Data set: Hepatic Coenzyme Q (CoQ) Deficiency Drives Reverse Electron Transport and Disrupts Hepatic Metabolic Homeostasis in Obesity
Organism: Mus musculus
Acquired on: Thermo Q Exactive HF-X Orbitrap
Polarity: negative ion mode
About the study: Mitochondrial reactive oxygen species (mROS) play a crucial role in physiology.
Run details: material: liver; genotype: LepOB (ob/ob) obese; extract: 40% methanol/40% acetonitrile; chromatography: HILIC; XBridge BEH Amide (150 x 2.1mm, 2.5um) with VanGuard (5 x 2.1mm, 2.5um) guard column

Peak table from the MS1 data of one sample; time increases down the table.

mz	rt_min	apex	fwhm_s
203.853	3.11	3.0e4	26
175.996	3.11	2.5e4	45
221.104	3.11	1.9e4	31
90.971	3.11	1.9e4	33
885.552	3.11	1.8e4	9
192.894	3.11	1.8e4	5
568.977	3.11	1.6e4	11
236.005	3.14	6.9e4	30
182.940	3.14	2.6e4	83
268.851	3.14	1.8e4	22
480.957	3.14	1.6e4	12
178.944	3.16	1.8e5	84
114.921	3.16	1.5e5	35
204.971	3.16	1.1e5	20
100.986	3.16	3.5e4	26
180.813	3.16	2.6e4	33
386.921	3.16	2.3e4	27
132.013	3.16	1.9e4	7
142.012	3.16	1.8e4	23
352.929	3.16	1.8e4	27
182.013	3.16	1.6e4	10
368.977	3.18	3.3e4	26
216.946	3.18	1.9e4	12
349.202	3.18	1.7e4	8
336.776	3.18	1.6e4	23
198.966	3.18	1.6e4	25
154.947	3.23	1.6e5	20
345.016	3.23	5.8e4	31
182.921	3.23	5.2e4	19
332.660	3.23	2.4e4	25
258.987	3.23	2.3e4	32
253.773	3.23	1.9e4	69
200.024	3.23	1.9e4	7
161.885	3.23	1.7e4	19
137.918	3.25	4.1e4	15
330.662	3.25	2.1e4	22
133.051	3.25	2.0e4	10
255.770	3.25	2.0e4	33
143.991	3.25	1.6e4	23
180.924	3.27	1.6e5	31
